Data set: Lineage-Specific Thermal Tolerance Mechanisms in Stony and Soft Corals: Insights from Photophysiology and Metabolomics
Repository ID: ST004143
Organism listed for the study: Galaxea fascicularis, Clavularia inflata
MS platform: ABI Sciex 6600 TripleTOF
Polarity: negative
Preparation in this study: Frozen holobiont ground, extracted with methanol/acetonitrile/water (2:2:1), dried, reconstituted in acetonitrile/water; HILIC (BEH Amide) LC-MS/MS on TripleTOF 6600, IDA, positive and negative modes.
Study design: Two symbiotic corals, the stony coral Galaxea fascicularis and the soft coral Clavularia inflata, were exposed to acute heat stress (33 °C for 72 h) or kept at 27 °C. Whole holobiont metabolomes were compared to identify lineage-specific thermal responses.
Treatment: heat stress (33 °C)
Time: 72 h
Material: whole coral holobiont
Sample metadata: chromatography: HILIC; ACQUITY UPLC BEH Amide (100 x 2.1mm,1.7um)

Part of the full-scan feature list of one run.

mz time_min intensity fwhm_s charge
220.062 0.45 7.6e6 3 -
327.954 0.45 6.4e6 2 -
134.000 0.45 5.9e6 33 -
166.051 0.45 5.9e6 5 -
495.315 0.45 5.6e6 4 -
509.294 0.45 4.9e6 5 -
278.849 0.45 4.7e6 3 -
183.012 0.45 4.5e6 3 -
564.228 0.45 4.3e6 3 -
234.077 0.45 4.3e6 3 -
337.185 0.45 4.2e6 3 -
215.002 0.45 3.7e6 5 -
408.186 0.45 3.1e6 3 -
168.981 0.45 1.6e6 3 -
313.998 0.45 1.6e6 4 -
185.011 0.45 1.5e6 5 -
233.057 0.46 8.1e6 3 -
276.088 0.46 8.0e6 3 -
198.840 0.46 5.9e6 5 -
91.055 0.46 5.3e6 5 -
323.169 0.46 4.8e6 3 -
303.099 0.46 3.9e6 4 -
656.493 0.46 3.8e6 2 -
424.180 0.46 3.3e6 5 -
374.887 0.46 2.5e6 3 -
122.036 0.46 1.8e6 4 -
130.944 0.46 1.6e6 3 -
161.011 0.46 1.5e6 4 -
264.918 0.46 1.4e6 3 -
642.478 0.47 8.1e6 3 -
210.041 0.47 4.7e6 3 -
221.085 0.47 4.5e6 3 -
624.467 0.47 4.1e6 3 -
309.153 0.47 3.8e6 3 -
134.025 0.47 3.4e6 6 -
410.164 0.47 3.3e6 3 -
209.075 0.47 2.9e6 3 -
428.175 0.47 2.3e6 5 -
626.482 0.47 1.8e6 3 -
137.941 0.47 1.2e6 3 -
201.070 0.48 9.4e6 3 -
236.096 0.48 4.0e6 3 -
198.006 0.48 3.8e6 4 -
162.056 0.48 3.7e6 3 -
389.270 0.48 3.1e6 3 -
262.072 0.48 2.2e6 3 -
648.453 0.50 7.3e6 3 -
588.431 0.50 6.4e6 3 -
136.040 0.50 5.2e6 3 -
480.902 0.50 5.1e6 5 2
202.062 0.50 3.8e6 3 -
563.399 0.50 2.9e6 4 -
301.131 0.50 2.7e6 3 -
293.114 0.50 2.7e6 3 -
495.279 0.50 2.7e6 3 -
522.217 0.50 2.7e6 3 -
482.899 0.50 2.6e6 3 -
301.167 0.50 2.5e6 3 -
345.977 0.50 2.1e6 3 -
471.169 0.50 1.9e6 4 -
97.030 0.50 1.7e6 3 -
143.025 0.50 1.4e6 3 -
327.233 0.51 9.1e6 3 -
317.143 0.51 6.9e6 3 -
504.895 0.51 6.5e6 5 1
686.504 0.51 6.0e6 3 -
481.901 0.51 5.8e6 5 2
442.191 0.51 5.1e6 3 -
82.961 0.51 3.9e6 4 -
96.009 0.51 3.4e6 6 -
503.896 0.51 2.8e6 3 -
109.041 0.51 1.3e6 4 -
506.396 0.51 1.2e6 3 -
275.202 0.52 7.9e6 4 -
150.056 0.52 5.6e6 6 -
612.467 0.52 4.6e6 3 -
223.073 0.52 3.8e6 5 -
82.030 0.52 3.5e6 9 -
191.046 0.52 3.3e6 3 -
131.036 0.52 2.6e6 9 -
184.052 0.52 2.2e6 3 -
333.138 0.52 1.6e6 4 -
630.478 0.53 7.7e6 4 -
795.594 0.53 6.5e6 3 -
110.036 0.53 6.0e6 7 -
419.353 0.53 5.7e6 3 -
279.233 0.53 5.4e6 4 -
289.181 0.53 4.9e6 3 -
156.067 0.53 4.4e6 5 -
683.429 0.53 4.0e6 3 -
295.192 0.53 3.5e6 2 -
196.025 0.53 3.1e6 3 -
227.202 0.53 2.5e6 3 -
1064.564 0.53 2.4e6 3 -
107.036 0.53 2.1e6 10 -
93.021 0.53 1.9e6 7 -
616.462 0.54 8.3e6 3 -
426.228 0.54 7.8e6 3 -
761.453 0.54 7.2e6 4 -
763.467 0.54 7.1e6 4 -
188.963 0.54 7.0e6 3 -
831.542 0.54 7.0e6 3 1
112.999 0.54 6.2e6 6 -
889.549 0.54 6.2e6 2 -
721.542 0.54 6.1e6 3 -
274.145 0.54 5.6e6 7 -
330.029 0.54 5.6e6 3 -
124.040 0.54 5.4e6 3 -
812.594 0.54 5.3e6 3 1
177.067 0.54 4.6e6 5 -
1034.549 0.54 4.4e6 3 1
531.069 0.54 4.4e6 5 -
89.015 0.54 4.1e6 7 -
99.009 0.54 3.8e6 2 -
256.237 0.54 3.0e6 5 -
463.378 0.54 2.9e6 4 -
111.020 0.54 2.5e6 3 -
829.598 0.54 2.5e6 5 -
919.548 0.54 2.3e6 3 -
195.103 0.54 2.3e6 5 -
100.004 0.54 2.2e6 5 -
651.396 0.54 2.2e6 4 -
291.197 0.54 2.0e6 3 -
846.528 0.54 1.7e6 3 -
593.385 0.55 9.0e6 2 -
251.104 0.55 8.9e6 2 -
269.191 0.55 8.8e6 3 -
593.432 0.55 8.1e6 4 -
303.197 0.55 8.0e6 4 -
166.015 0.55 7.1e6 3 -
669.402 0.55 6.6e6 3 -
591.370 0.55 5.3e6 3 -
431.208 0.55 4.4e6 4 -
355.228 0.55 3.6e6 3 -
502.245 0.55 3.4e6 3 -
122.996 0.55 3.1e6 3 -
527.889 0.55 2.0e6 6 -
600.431 0.56 8.3e6 3 -
416.208 0.56 6.8e6 3 -
294.133 0.56 6.6e6 2 -
224.027 0.56 5.7e6 4 -
832.491 0.56 5.0e6 4 -
225.025 0.56 4.8e6 4 -
369.170 0.56 4.7e6 3 -
390.201 0.56 4.1e6 3 -
179.108 0.56 2.9e6 4 -
561.214 0.56 1.9e6 3 -
491.229 0.57 9.5e6 3 -
574.415 0.57 8.8e6 3 -
197.118 0.57 8.2e6 3 -
409.179 0.57 6.4e6 3 -
397.169 0.57 4.6e6 3 -
196.062 0.57 4.5e6 5 -
462.371 0.57 4.3e6 5 -
412.180 0.57 2.8e6 3 -
362.136 0.58 9.0e6 3 -
571.329 0.58 5.2e6 3 -
112.972 0.58 3.7e6 3 -
135.031 0.60 9.2e6 9 -
475.344 0.60 8.7e6 5 -
319.167 0.60 7.0e6 4 -
493.354 0.60 6.6e6 13 -
203.083 0.60 5.9e6 3 -
780.520 0.60 5.3e6 4 -
507.332 0.60 4.4e6 3 -
570.330 0.60 3.3e6 3 -
317.176 0.60 3.1e6 5 -
749.514 0.60 2.6e6 4 -
289.218 0.60 2.4e6 3 -
619.437 0.61 8.9e6 3 -
209.057 0.61 8.9e6 3 -
214.072 0.61 8.3e6 5 -
301.181 0.61 7.6e6 3 -
299.165 0.61 5.0e6 4 -
359.187 0.61 4.4e6 6 -
426.178 0.61 3.1e6 5 -
315.161 0.61 2.8e6 3 -
443.165 0.62 9.6e6 3 -
293.133 0.62 8.0e6 5 2
361.202 0.62 7.6e6 3 -
407.208 0.63 8.9e6 6 -
165.989 0.63 5.7e6 3 -
504.190 0.63 5.6e6 3 -
332.195 0.63 4.7e6 3 -
813.486 0.64 7.7e6 5 -
253.254 0.65 9.5e6 3 -
463.319 0.65 8.2e6 3 -
463.225 0.65 7.7e6 3 -
439.179 0.65 7.4e6 3 -
632.457 0.65 6.0e6 5 -
265.254 0.65 5.7e6 3 -
100.814 0.65 5.3e6 3 -
553.268 0.65 4.3e6 5 -
239.238 0.65 3.4e6 3 -
257.228 0.66 7.1e6 3 -
277.208 0.66 6.4e6 4 -
297.280 0.66 5.9e6 3 -
175.149 0.66 5.1e6 3 -
85.054 0.66 4.4e6 3 -
423.289 0.66 4.1e6 4 -
252.205 0.66 3.1e6 3 -
241.217 0.67 9.2e6 3 -
381.265 0.67 8.7e6 10 -
441.323 0.67 7.4e6 4 -
815.497 0.67 7.2e6 3 -
761.453 0.67 7.0e6 5 -
291.197 0.67 6.3e6 4 -
343.227 0.67 5.7e6 3 -
772.518 0.67 5.5e6 6 -
257.239 0.67 5.1e6 2 -
325.202 0.67 4.7e6 3 -
789.483 0.67 4.4e6 3 -
167.108 0.67 4.4e6 3 -
915.632 0.67 3.9e6 4 -
295.192 0.67 3.7e6 5 -
295.228 0.67 3.6e6 3 -
710.439 0.67 3.3e6 8 -
336.226 0.68 6.9e6 10 -
188.398 0.68 4.2e6 3 -
409.296 0.68 4.0e6 4 -
997.557 0.68 3.9e6 13 -
588.411 0.69 7.6e6 3 -
509.348 0.69 5.4e6 7 1
509.241 0.69 4.3e6 3 -
329.176 0.69 2.9e6 11 -
86.008 0.69 2.8e6 11 -
197.914 0.69 2.3e6 3 -
79.030 0.71 6.6e6 12 -
87.020 0.71 6.2e6 11 -
786.530 0.71 4.2e6 3 -
463.379 0.71 2.5e6 6 -
624.389 0.71 2.3e6 7 -
199.134 0.71 2.1e6 7 -
94.981 0.71 1.9e6 12 -
136.943 0.71 1.8e6 13 -
595.422 0.72 4.4e6 5 -
545.326 0.72 3.4e6 3 -
311.295 0.72 2.8e6 4 -
75.009 0.72 2.5e6 10 -
95.025 0.72 2.0e6 10 -
294.216 0.72 1.1e6 4 -
108.020 0.73 4.5e6 12 -
274.003 0.73 3.6e6 11 -
114.934 0.73 2.0e6 11 -
782.542 0.73 1.9e6 4 -
86.001 0.73 1.4e6 5 -
195.049 0.73 1.3e6 5 -
127.015 0.73 1.3e6 5 -
99.020 0.74 8.8e6 12 -
307.265 0.74 5.5e6 8 -
215.002 0.74 5.1e6 13 -
330.252 0.74 3.7e6 5 -
629.456 0.74 3.4e6 4 1
319.192 0.74 2.6e6 3 -
332.195 0.74 2.0e6 7 -
265.148 0.74 1.7e6 11 -
295.265 0.74 1.6e6 3 -
385.237 0.74 1.5e6 4 -
224.057 0.74 1.3e6 5 -
161.011 0.74 1.3e6 14 -
368.221 0.74 1.1e6 4 -
175.025 0.74 1.1e6 6 -
209.057 0.75 7.3e6 3 -
100.999 0.75 6.4e6 11 -
297.280 0.75 6.4e6 3 -
203.083 0.75 4.3e6 4 -
82.030 0.75 4.3e6 12 -
1072.717 0.75 4.2e6 6 1
184.062 0.75 3.6e6 4 -
1099.743 0.75 3.3e6 6 1
274.987 0.75 3.2e6 11 -
627.439 0.75 2.9e6 4 -
135.945 0.75 2.8e6 12 -
260.247 0.75 2.8e6 5 -
335.044 0.75 2.7e6 7 -
111.020 0.75 2.0e6 13 -
284.247 0.75 1.9e6 4 -
312.226 0.75 1.8e6 8 -
111.009 0.75 1.8e6 9 -
241.083 0.75 1.8e6 5 -
230.997 0.75 1.8e6 5 -
351.254 0.75 1.7e6 7 -
245.013 0.75 1.6e6 10 -
137.941 0.75 1.6e6 9 -
363.181 0.75 1.6e6 6 -
221.093 0.75 1.6e6 3 -
257.228 0.76 8.2e6 4 1
1097.728 0.76 3.9e6 7 1
359.187 0.76 2.7e6 3 -
87.009 0.76 2.6e6 13 -
198.006 0.76 2.3e6 79 -
1095.714 0.76 2.2e6 5 1
133.992 0.76 2.0e6 5 -
399.158 0.76 1.8e6 5 -
168.031 0.76 1.7e6 10 -
272.020 0.76 1.7e6 5 -
667.422 0.76 1.6e6 5 -
124.999 0.76 1.6e6 9 -
415.179 0.76 1.4e6 7 -
357.207 0.76 1.4e6 7 -
144.032 0.76 1.3e6 7 -
169.015 0.76 1.2e6 6 -
97.004 0.76 1.1e6 6 -
267.233 0.77 9.4e6 4 1
269.249 0.77 9.1e6 3 -
98.025 0.77 5.9e6 9 -
122.000 0.77 5.2e6 10 -
110.036 0.77 4.4e6 11 -
152.986 0.77 4.3e6 5 -
439.343 0.77 2.9e6 3 -
1074.732 0.77 2.7e6 6 1
107.036 0.77 2.6e6 9 -
525.343 0.77 2.2e6 7 -
120.020 0.77 2.2e6 12 -
97.030 0.77 2.1e6 9 -
120.057 0.77 1.9e6 10 -
339.218 0.77 1.9e6 7 -
383.163 0.77 1.8e6 6 -
212.057 0.77 1.7e6 10 -
250.036 0.77 1.4e6 4 -
620.563 0.77 1.4e6 3 -
325.215 0.77 1.3e6 7 -
195.030 0.77 1.1e6 5 -
311.223 0.78 9.3e6 9 -
106.041 0.78 8.7e6 13 -
361.202 0.78 8.2e6 4 -
1071.714 0.78 4.9e6 9 -
414.229 0.78 4.6e6 3 -
230.013 0.78 4.4e6 7 -
371.259 0.78 4.2e6 6 -
112.999 0.78 3.0e6 10 -
1069.698 0.78 3.0e6 5 1
303.160 0.78 3.0e6 5 -
110.000 0.78 2.7e6 5 -
113.036 0.78 1.7e6 8 -
238.036 0.78 1.6e6 7 -
72.993 0.78 1.4e6 7 -
107.025 0.78 1.4e6 7 -
292.200 0.78 1.4e6 6 -
263.165 0.78 1.3e6 7 -
135.031 0.79 7.9e6 11 -
337.239 0.79 6.1e6 9 -
287.202 0.79 5.7e6 3 -
392.146 0.79 5.7e6 5 -
305.176 0.79 5.6e6 11 -
349.202 0.79 5.4e6 12 1
345.171 0.79 3.9e6 8 -
313.181 0.79 3.8e6 7 -
359.223 0.79 3.6e6 6 -
203.021 0.79 3.4e6 4 -
1047.713 0.79 3.2e6 3 1
1045.696 0.79 2.6e6 5 -
311.187 0.79 2.6e6 8 -
254.067 0.79 2.6e6 9 -
523.258 0.79 2.0e6 10 -
169.087 0.79 2.0e6 11 -
387.254 0.79 1.8e6 10 -
137.995 0.79 1.8e6 10 -
159.031 0.79 1.5e6 7 -
283.171 0.79 1.1e6 5 -
839.499 0.80 8.0e6 5 1
841.514 0.80 7.2e6 6 1
345.243 0.80 6.4e6 5 1
572.417 0.80 5.7e6 6 1
829.466 0.80 4.5e6 5 1
261.186 0.80 4.4e6 3 -
112.004 0.80 3.9e6 6 -
1049.728 0.80 3.6e6 3 1
210.023 0.80 3.3e6 7 -
793.489 0.80 3.1e6 3 -
82.041 0.80 3.0e6 12 -
212.002 0.80 2.3e6 13 -
1025.727 0.80 2.2e6 3 -
551.252 0.80 2.1e6 9 -
998.559 0.80 2.1e6 12 -
337.104 0.80 1.5e6 5 -
537.307 0.80 1.2e6 5 -
118.965 0.80 1.0e6 5 -
239.202 0.82 8.0e6 3 -
118.005 0.82 7.4e6 91 -
836.496 0.82 4.7e6 6 -
295.301 0.82 4.4e6 4 -
1023.714 0.82 3.7e6 4 1
795.505 0.82 2.6e6 4 1
122.036 0.82 2.2e6 12 -
208.061 0.82 2.2e6 5 -
856.486 0.82 1.8e6 5 -
200.986 0.82 1.6e6 9 -
97.041 0.82 1.5e6 9 -
86.025 0.82 1.1e6 7 -
164.010 0.82 1.0e6 5 -
247.170 0.83 9.2e6 3 -
429.277 0.83 8.4e6 3 1
418.263 0.83 7.7e6 5 -
803.451 0.83 5.9e6 10 1
838.510 0.83 4.3e6 5 -
281.285 0.83 3.9e6 5 -
805.460 0.83 3.8e6 10 -
531.219 0.83 3.5e6 3 -
768.479 0.83 3.3e6 4 -
